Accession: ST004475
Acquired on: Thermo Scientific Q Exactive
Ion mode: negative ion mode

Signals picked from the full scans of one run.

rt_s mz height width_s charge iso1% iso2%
344 174.992 1.6e5 7 - - -
344 126.056 1.4e5 7 - - -
344 92.975 1.4e5 11 - - -
344 173.956 1.2e5 3 - - -
344 243.009 7.4e4 8 - - -
344 122.025 5.9e4 8 - - -
344 215.837 5.9e4 3 - - -
344 188.056 5.2e4 8 - - -
344 136.862 5.1e4 2 - - -
344 314.946 5.0e4 10 - - -
344 125.061 3.3e4 7 - - -
344 206.942 3.0e4 3 - - -
345 104.021 2.5e5 3 - - -
345 134.866 2.4e5 2 - - -
345 158.939 2.1e5 4 - - -
345 180.923 2.1e5 2 - - -
345 155.874 1.9e5 2 - - -
345 145.050 1.6e5 6 - - -
345 119.976 1.6e5 5 - - -
345 165.038 1.0e5 5 - - -
345 116.929 1.0e5 6 - - -
345 116.035 7.3e4 7 - - -
345 99.009 6.2e4 8 - - -
345 88.004 5.9e4 9 - - -
345 278.929 5.5e4 4 - - -
345 164.042 5.2e4 2 - - -
345 172.958 5.1e4 5 - - -
345 82.030 5.0e4 7 - - -
345 167.066 4.3e4 8 - - -
345 269.212 4.0e4 6 - - -
345 79.957 3.5e4 6 - - -
345 151.061 3.3e4 9 - - -
345 156.912 1.4e5 5 - - -
345 96.960 8.9e4 4 - - -
345 72.009 8.2e4 7 - - -
345 102.056 5.9e4 6 - - -
345 136.991 3.7e4 3 - - -
345 158.082 3.0e4 6 - - -
346 418.974 3.5e5 2 - - -
346 265.075 2.5e5 3 - - -
346 94.981 2.3e5 7 - - -
346 157.087 1.8e5 15 - - -
346 203.023 1.5e5 12 - - -
346 311.169 1.5e5 9 - - -
346 419.228 1.4e5 2 - - -
346 305.160 1.4e5 2 - - -
346 111.045 1.2e5 9 - - -
346 437.239 1.2e5 3 - - -
346 421.244 1.2e5 3 - - -
346 333.155 9.9e4 2 - - -
346 375.202 9.7e4 2 - - -
346 299.150 6.3e4 2 - - -
346 219.087 6.1e4 7 - - -
346 120.038 4.4e4 11 - - -
346 281.249 4.4e4 6 - - -
346 360.990 2.9e5 2 - - -
346 487.001 2.1e5 2 - - -
346 610.069 8.5e4 4 - - -
346 140.008 7.1e4 2 - - -
347 813.014 3.3e5 4 - - -
347 138.988 3.3e5 10 - - -
347 365.032 2.3e5 2 - - -
347 390.001 2.1e5 2 - - -
347 82.003 2.0e5 6 - - -
347 346.019 1.9e5 3 - - -
347 137.991 1.4e5 3 - - -
347 381.009 3.3e5 5 - - -
347 203.032 3.0e5 4 - - -
347 283.028 2.5e5 4 - - -
347 197.043 1.7e5 3 - - -
348 362.982 3.2e5 11 - - -
348 463.012 2.7e5 3 - - -
348 895.018 1.5e5 3 - - -
349 444.985 2.6e5 5 - - -
349 125.993 1.8e5 4 - - -
349 155.032 1.7e5 7 - - -
349 575.996 8.7e4 3 - - -
349 493.994 8.0e4 6 - - -
350 82.003 2.2e5 6 - - -
350 701.023 1.8e5 4 - - -
350 157.012 1.5e5 7 - - -
350 209.999 2.6e5 7 - - -
350 632.527 2.4e5 7 - - -
350 691.187 2.0e5 12 - - -
350 545.015 1.7e5 7 - - -
350 226.027 1.7e5 10 - - -
350 470.361 7.6e4 5 - - -
351 891.525 3.0e5 6 - - -
351 727.521 2.9e5 4 - - -
351 850.524 2.8e5 7 - - -
351 198.975 2.6e5 12 - - -
351 633.538 1.9e5 8 - - -
351 306.199 1.5e5 6 - - -
351 714.428 1.1e5 7 - - -
351 577.549 8.8e4 11 - - -
351 85.595 7.4e4 8 - - -
351 658.000 2.9e5 2 - - -
351 526.987 1.8e5 6 - - -
351 80.925 5.4e4 7 - - -
352 551.451 3.4e5 7 - - -
